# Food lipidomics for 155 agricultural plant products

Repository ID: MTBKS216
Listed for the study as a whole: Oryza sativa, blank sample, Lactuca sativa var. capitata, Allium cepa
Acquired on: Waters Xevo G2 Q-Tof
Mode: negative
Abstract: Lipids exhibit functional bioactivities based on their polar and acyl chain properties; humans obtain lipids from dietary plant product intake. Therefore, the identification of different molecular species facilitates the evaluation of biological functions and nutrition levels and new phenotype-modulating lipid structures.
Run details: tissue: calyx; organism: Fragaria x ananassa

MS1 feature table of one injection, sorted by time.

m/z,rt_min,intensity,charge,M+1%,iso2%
123.057,10.97,1.4e2,-,-,-
197.807,10.98,4.8e2,-,-,-
691.435,10.98,2.0e2,-,-,-
288.753,10.98,1.1e2,-,-,-
226.898,10.98,1.1e2,-,-,-
299.197,10.98,5.8e2,-,-,-
159.976,10.98,2.0e2,-,-,-
146.880,10.98,1.4e2,-,-,-
106.040,10.98,1.3e2,-,-,-
255.823,10.99,1.4e2,-,-,-
158.973,11.00,6.4e2,-,-,-
122.037,11.00,2.7e2,-,-,-
300.202,11.00,1.9e2,-,-,-
485.286,11.00,1.4e2,-,-,-
195.812,11.00,2.8e2,-,-,-
299.202,11.00,5.8e2,-,-,-
148.048,11.01,2.7e2,-,-,-
322.710,11.02,4.5e2,-,-,-
197.806,11.02,5.7e2,-,-,-
320.712,11.02,3.3e2,-,-,-
669.450,11.03,3.0e2,-,-,-
697.481,11.03,2.0e2,-,-,-
319.219,11.03,1.6e2,-,-,-
146.963,11.03,4.1e2,-,-,-
142.882,11.03,2.5e2,-,-,-
182.841,11.04,3.3e2,-,-,-
695.461,11.04,1.7e2,-,-,-
136.053,11.04,1.8e2,-,-,-
344.178,11.05,1.4e2,-,-,-
324.710,11.05,2.9e2,-,-,-
671.465,11.05,1.7e2,-,-,-
109.039,11.05,5.0e2,-,-,-
300.210,11.06,1.7e2,-,-,-
226.900,11.06,1.4e2,-,-,-
694.453,11.07,3.9e2,-,-,-
671.448,11.07,2.0e2,-,-,-
146.877,11.07,1.4e2,-,-,-
109.045,11.08,3.5e2,-,-,-
127.052,11.08,1.9e2,-,-,-
152.034,11.08,1.1e2,-,-,-
161.895,11.08,1.0e2,-,-,-
286.758,11.08,2.0e2,-,-,-
138.017,11.08,1.8e2,-,-,-
119.943,11.08,1.4e2,-,-,-
139.007,11.09,2.7e2,-,-,-
142.884,11.09,4.3e2,-,-,-
187.943,11.09,1.9e2,-,-,-
219.847,11.10,3.5e2,-,-,-
322.724,11.10,2.5e2,-,-,-
324.725,11.10,2.0e2,-,-,-
692.431,11.10,1.9e2,-,-,-
199.809,11.11,2.4e2,-,-,-
320.716,11.11,3.3e2,-,-,-
695.470,11.11,2.3e2,-,-,-
107.024,11.11,1.8e2,-,-,-
197.807,11.12,3.7e2,-,-,-
189.863,11.12,1.4e2,-,-,-
1388.125,11.12,1.4e2,-,-,-
951.501,11.12,6.0e2,-,-,-
938.535,11.12,4.6e2,-,-,-
221.840,11.12,2.4e2,-,-,-
669.450,11.12,1.6e2,-,-,-
300.212,11.12,1.5e2,-,-,-
169.876,11.12,1.3e2,-,-,-
187.943,11.13,1.5e2,-,-,-
221.849,11.13,1.1e2,-,-,-
110.035,11.13,1.9e2,-,-,-
136.050,11.13,1.3e2,-,-,-
320.711,11.14,4.1e2,-,-,-
123.059,11.14,2.3e2,-,-,-
109.041,11.15,5.1e2,-,-,-
195.810,11.15,3.6e2,-,-,-
199.808,11.15,2.4e2,-,-,-
240.872,11.15,1.3e2,-,-,-
299.198,11.16,6.9e2,1,23,-
257.819,11.16,2.1e2,-,-,-
320.718,11.16,3.1e2,-,-,-
125.034,11.16,1.2e2,-,-,-
219.846,11.17,4.1e2,-,-,-
106.041,11.17,2.0e2,-,-,-
430.624,11.17,1.5e2,-,-,-
691.420,11.17,1.4e2,-,-,-
694.444,11.17,1.3e2,-,-,-
695.457,11.17,1.3e2,-,-,-
144.924,11.17,1.2e2,-,-,-
142.884,11.18,2.9e2,-,-,-
197.807,11.18,2.4e2,-,-,-
134.037,11.18,1.9e2,-,-,-
321.906,11.18,1.4e2,-,-,-
162.896,11.18,1.2e2,-,-,-
146.965,11.19,3.1e2,-,-,-
697.462,11.19,1.7e2,-,-,-
324.710,11.20,2.5e2,-,-,-
255.822,11.20,2.3e2,-,-,-
146.879,11.20,1.6e2,-,-,-
148.054,11.20,1.4e2,-,-,-
693.444,11.21,2.3e2,-,-,-
134.032,11.21,1.5e2,-,-,-
187.939,11.21,4.0e2,-,-,-
123.053,11.21,2.0e2,-,-,-
137.010,11.21,1.3e2,-,-,-
195.809,11.21,4.0e2,-,-,-
344.193,11.21,1.1e2,-,-,-
182.839,11.22,1.6e2,-,-,-
922.875,11.22,1.4e2,-,-,-
160.892,11.22,1.7e2,-,-,-
219.848,11.23,3.4e2,-,-,-
159.976,11.23,2.5e2,-,-,-
136.052,11.23,1.5e2,-,-,-
121.041,11.23,1.4e2,-,-,-
138.016,11.23,3.5e2,-,-,-
137.025,11.24,1.9e2,-,-,-
156.900,11.24,1.8e2,-,-,-
122.035,11.24,1.6e2,-,-,-
357.879,11.24,1.2e2,-,-,-
146.967,11.25,3.3e2,-,-,-
921.853,11.25,2.0e2,-,-,-
133.020,11.25,1.5e2,-,-,-
156.982,11.26,1.3e2,-,-,-
144.882,11.26,3.9e2,-,-,-
197.805,11.26,3.3e2,-,-,-
300.203,11.27,2.8e2,-,-,-
671.453,11.27,1.9e2,-,-,-
199.803,11.28,2.2e2,-,-,-
320.715,11.29,3.4e2,-,-,-
243.904,11.29,2.2e2,-,-,-
133.010,11.29,1.5e2,-,-,-
299.198,11.29,4.7e2,-,-,-
142.885,11.29,3.7e2,-,-,-
134.037,11.29,2.3e2,-,-,-
187.941,11.30,1.7e2,-,-,-
221.843,11.30,2.5e2,-,-,-
319.227,11.30,2.4e2,-,-,-
195.811,11.31,2.4e2,-,-,-
695.464,11.31,2.3e2,-,-,-
159.975,11.31,1.2e2,-,-,-
115.921,11.32,1.1e2,-,-,-
322.716,11.32,3.9e2,-,-,-
286.754,11.33,1.2e2,-,-,-
300.206,11.34,1.4e2,-,-,-
119.023,11.34,1.2e2,-,-,-
134.894,11.35,1.4e2,-,-,-
123.056,11.35,1.7e2,-,-,-
430.630,11.35,1.8e2,-,-,-
121.039,11.35,1.5e2,-,-,-
197.805,11.36,4.4e2,-,-,-
146.967,11.37,4.0e2,-,-,-
299.202,11.37,4.7e2,-,-,-
697.492,11.37,2.3e2,-,-,-
377.268,11.37,1.4e2,-,-,-
111.017,11.37,1.3e2,-,-,-
344.187,11.38,2.6e2,-,-,-
187.940,11.38,2.0e2,-,-,-
133.016,11.38,1.0e2,-,-,-
693.432,11.39,1.7e2,-,-,-
134.896,11.39,1.6e2,-,-,-
219.849,11.39,4.6e2,-,-,-
197.809,11.40,2.7e2,-,-,-
195.814,11.40,2.4e2,-,-,-
137.012,11.40,1.2e2,-,-,-
299.202,11.40,5.5e2,-,-,-
107.026,11.40,1.0e2,-,-,-
286.755,11.40,1.0e2,-,-,-
199.806,11.40,2.5e2,-,-,-
137.033,11.40,1.3e2,-,-,-
221.850,11.42,3.4e2,-,-,-
219.844,11.42,4.0e2,-,-,-
136.053,11.42,1.9e2,-,-,-
245.960,11.42,1.1e2,-,-,-
171.949,11.42,1.3e2,-,-,-
199.801,11.42,1.1e2,-,-,-
182.830,11.43,4.3e2,-,-,-
322.713,11.43,3.3e2,-,-,-
300.213,11.43,2.7e2,-,-,-
695.463,11.44,1.7e2,-,-,-
485.291,11.44,1.3e2,-,-,-
195.805,11.44,3.9e2,-,-,-
697.480,11.45,1.7e2,-,-,-
133.014,11.45,1.4e2,-,-,-
146.966,11.45,4.1e2,-,-,-
261.890,11.45,1.5e2,-,-,-
182.838,11.46,2.9e2,-,-,-
245.948,11.46,1.1e2,-,-,-
199.801,11.47,2.4e2,-,-,-
101.936,11.47,1.1e2,-,-,-
219.847,11.47,3.0e2,-,-,-
322.716,11.47,2.8e2,-,-,-
319.232,11.47,1.5e2,-,-,-
951.508,11.48,1.2e2,-,-,-
669.460,11.48,5.7e2,-,-,-
197.804,11.48,4.3e2,-,-,-
124.052,11.48,1.8e2,-,-,-
144.881,11.49,3.8e2,-,-,-
201.957,11.49,2.4e2,-,-,-
139.007,11.50,2.3e2,-,-,-
485.285,11.50,1.9e2,-,-,-
669.457,11.51,2.6e2,-,-,-
109.042,11.51,4.8e2,-,-,-
320.718,11.51,3.3e2,-,-,-
697.482,11.51,2.1e2,-,-,-
261.891,11.51,1.1e2,-,-,-
187.940,11.52,2.0e2,-,-,-
159.976,11.52,1.4e2,-,-,-
231.945,11.52,3.5e2,-,-,-
693.444,11.52,2.9e2,-,-,-
670.451,11.52,1.8e2,-,-,-
112.986,11.52,1.3e2,-,-,-
144.882,11.53,4.7e2,-,-,-
106.040,11.53,2.3e2,-,-,-
119.948,11.54,1.7e2,-,-,-
318.721,11.54,1.7e2,-,-,-
109.039,11.55,5.7e2,-,-,-
691.443,11.55,1.6e2,-,-,-
197.808,11.55,4.4e2,-,-,-
669.450,11.55,3.8e2,-,-,-
199.804,11.55,2.4e2,-,-,-
146.966,11.57,4.4e2,-,-,-
134.898,11.57,1.7e2,-,-,-
257.821,11.57,1.4e2,-,-,-
199.807,11.58,1.3e2,-,-,-
693.450,11.59,3.1e2,-,-,-
142.882,11.60,3.8e2,-,-,-
261.894,11.60,2.4e2,-,-,-
157.929,11.60,1.6e2,-,-,-
695.461,11.60,1.5e2,-,-,-
344.185,11.61,2.5e2,-,-,-
106.040,11.61,1.8e2,-,-,-
109.044,11.61,5.1e2,-,-,-
107.022,11.61,1.9e2,-,-,-
148.049,11.62,2.5e2,-,-,-
204.942,11.63,1.1e2,-,-,-
219.842,11.63,4.0e2,-,-,-
377.283,11.63,1.0e2,-,-,-
322.718,11.64,3.9e2,-,-,-
146.964,11.64,3.8e2,-,-,-
257.819,11.64,1.5e2,-,-,-
123.059,11.64,1.4e2,-,-,-
195.813,11.65,3.8e2,-,-,-
219.846,11.65,3.4e2,-,-,-
197.806,11.65,4.1e2,-,-,-
324.709,11.65,2.6e2,-,-,-
221.844,11.65,2.4e2,-,-,-
257.815,11.66,2.1e2,-,-,-
320.714,11.67,3.8e2,-,-,-
162.893,11.67,1.7e2,-,-,-
691.439,11.68,2.4e2,-,-,-
142.880,11.68,2.0e2,-,-,-
299.202,11.68,6.9e2,1,23,-
344.190,11.68,1.3e2,-,-,-
952.506,11.69,1.4e2,-,-,-
671.477,11.70,1.6e2,-,-,-
693.447,11.70,2.0e2,-,-,-
224.903,11.71,1.4e2,-,-,-
691.431,11.71,1.9e2,-,-,-
123.057,11.72,2.5e2,-,-,-
324.712,11.72,1.7e2,-,-,-
299.205,11.72,5.1e2,-,-,-
134.036,11.72,1.4e2,-,-,-
130.040,11.73,1.6e2,-,-,-
159.975,11.73,1.0e2,-,-,-
121.041,11.73,1.4e2,-,-,-
146.968,11.74,4.1e2,-,-,-
320.721,11.74,2.5e2,-,-,-
110.037,11.74,1.8e2,-,-,-
257.816,11.74,1.2e2,-,-,-
143.953,11.74,1.1e2,-,-,-
695.464,11.74,1.7e2,-,-,-
137.037,11.74,1.1e2,-,-,-
137.007,11.75,1.6e2,-,-,-
937.536,11.76,1.5e2,-,-,-
300.206,11.76,1.2e2,-,-,-
938.527,11.76,1.2e2,-,-,-
148.052,11.76,1.4e2,-,-,-
157.931,11.76,2.6e2,-,-,-
670.460,11.76,1.1e2,-,-,-
221.844,11.77,3.4e2,-,-,-
122.034,11.77,1.7e2,-,-,-
245.946,11.77,1.0e2,-,-,-
321.908,11.77,2.2e2,-,-,-
324.716,11.77,1.3e2,-,-,-
197.810,11.78,4.4e2,-,-,-
199.804,11.78,2.1e2,-,-,-
261.892,11.78,1.4e2,-,-,-
106.040,11.78,1.1e2,-,-,-
146.962,11.79,5.1e2,-,-,-
195.813,11.79,2.9e2,-,-,-
201.959,11.79,1.1e2,-,-,-
671.469,11.79,1.7e2,-,-,-
139.005,11.79,1.7e2,-,-,-
180.859,11.79,1.2e2,-,-,-
187.942,11.80,1.9e2,-,-,-
121.038,11.80,1.6e2,-,-,-
293.172,11.80,1.3e2,-,-,-
219.847,11.81,4.0e2,-,-,-
133.016,11.81,2.7e2,-,-,-
144.884,11.81,1.7e2,-,-,-
146.961,11.81,2.7e2,-,-,-
255.822,11.81,1.4e2,-,-,-
144.879,11.82,4.8e2,-,-,-
322.715,11.82,4.3e2,-,-,-
669.446,11.82,3.0e2,-,-,-
123.057,11.82,1.5e2,-,-,-
693.458,11.83,1.8e2,-,-,-
130.037,11.83,3.7e2,-,-,-
324.711,11.84,2.9e2,-,-,-
142.879,11.84,1.5e2,-,-,-
102.933,11.84,1.2e2,-,-,-
199.802,11.84,5.9e2,-,-,-
142.884,11.84,4.0e2,-,-,-
300.200,11.84,2.4e2,-,-,-
106.043,11.85,1.9e2,-,-,-
134.037,11.85,2.3e2,-,-,-
123.054,11.86,1.9e2,-,-,-
255.825,11.86,2.2e2,-,-,-
146.968,11.87,3.9e2,-,-,-
288.755,11.88,1.5e2,-,-,-
243.953,11.88,2.2e2,-,-,-
911.848,11.89,2.2e2,1,65,-
299.202,11.89,5.3e2,-,-,-
139.002,11.89,1.1e2,-,-,-
148.045,11.89,1.2e2,-,-,-
286.751,11.90,1.0e2,-,-,-
146.965,11.90,5.4e2,-,-,-
320.716,11.90,3.2e2,-,-,-
694.465,11.90,1.7e2,-,-,-
101.938,11.91,1.2e2,-,-,-
219.842,11.91,3.6e2,-,-,-
322.718,11.91,3.0e2,-,-,-
695.465,11.91,2.2e2,-,-,-
219.850,11.91,2.5e2,-,-,-
197.806,11.91,2.1e2,-,-,-
430.624,11.92,4.3e2,-,-,-
123.054,11.92,2.4e2,-,-,-
912.857,11.92,1.9e2,-,-,-
136.051,11.92,1.0e2,-,-,-
139.007,11.93,1.6e2,-,-,-
221.840,11.93,2.8e2,-,-,-
693.448,11.94,2.4e2,-,-,-
136.896,11.94,1.1e2,-,-,-
219.846,11.94,4.1e2,-,-,-
322.710,11.94,3.8e2,-,-,-
181.939,11.94,1.8e2,-,-,-
119.949,11.94,1.1e2,-,-,-
691.430,11.95,2.8e2,-,-,-
121.042,11.95,1.3e2,-,-,-
100.936,11.96,5.7e2,-,-,-
255.825,11.96,3.2e2,-,-,-
199.808,11.96,3.2e2,-,-,-
160.893,11.96,1.6e2,-,-,-
670.452,11.96,1.1e2,-,-,-
357.882,11.96,2.4e2,-,-,-
123.056,11.96,1.9e2,-,-,-
319.228,11.96,1.1e2,-,-,-
197.810,11.97,3.1e2,-,-,-
671.475,11.97,2.4e2,-,-,-
243.900,11.97,1.4e2,-,-,-
695.470,11.98,1.6e2,-,-,-
226.901,11.99,1.7e2,-,-,-
110.045,11.99,1.1e2,-,-,-
937.545,11.99,1.2e2,-,-,-
134.036,11.99,1.1e2,-,-,-
320.720,12.00,2.9e2,-,-,-
261.898,12.01,1.4e2,-,-,-
171.946,12.01,1.2e2,-,-,-
109.040,12.01,6.0e2,-,-,-
255.824,12.01,1.9e2,-,-,-
123.055,12.02,2.3e2,-,-,-
221.845,12.02,2.1e2,-,-,-
107.024,12.02,1.1e2,-,-,-
319.227,12.03,2.6e2,-,-,-
288.758,12.03,2.3e2,-,-,-
324.705,12.03,1.9e2,-,-,-
299.200,12.04,4.2e2,-,-,-
158.976,12.05,6.4e2,-,-,-
109.043,12.05,4.2e2,-,-,-
119.945,12.05,3.0e2,-,-,-
142.882,12.05,2.9e2,-,-,-
144.880,12.05,3.0e2,-,-,-
693.441,12.05,1.8e2,-,-,-
261.893,12.06,2.1e2,-,-,-
199.805,12.07,2.5e2,-,-,-
112.038,12.07,1.4e2,-,-,-
195.808,12.07,3.4e2,-,-,-
146.970,12.07,3.2e2,-,-,-
138.019,12.07,1.5e2,-,-,-
695.467,12.08,2.2e2,-,-,-
182.834,12.08,1.6e2,-,-,-
106.041,12.08,1.6e2,-,-,-
197.804,12.08,5.4e2,-,-,-
299.205,12.08,4.9e2,-,-,-
187.946,12.08,1.5e2,-,-,-
286.755,12.08,1.4e2,-,-,-
102.938,12.08,1.3e2,-,-,-
221.841,12.09,2.7e2,-,-,-
124.049,12.09,2.1e2,-,-,-
671.458,12.09,4.0e2,-,-,-
137.011,12.09,1.0e2,-,-,-
157.048,12.10,1.8e2,-,-,-
692.438,12.10,1.5e2,-,-,-
669.443,12.11,4.1e2,-,-,-
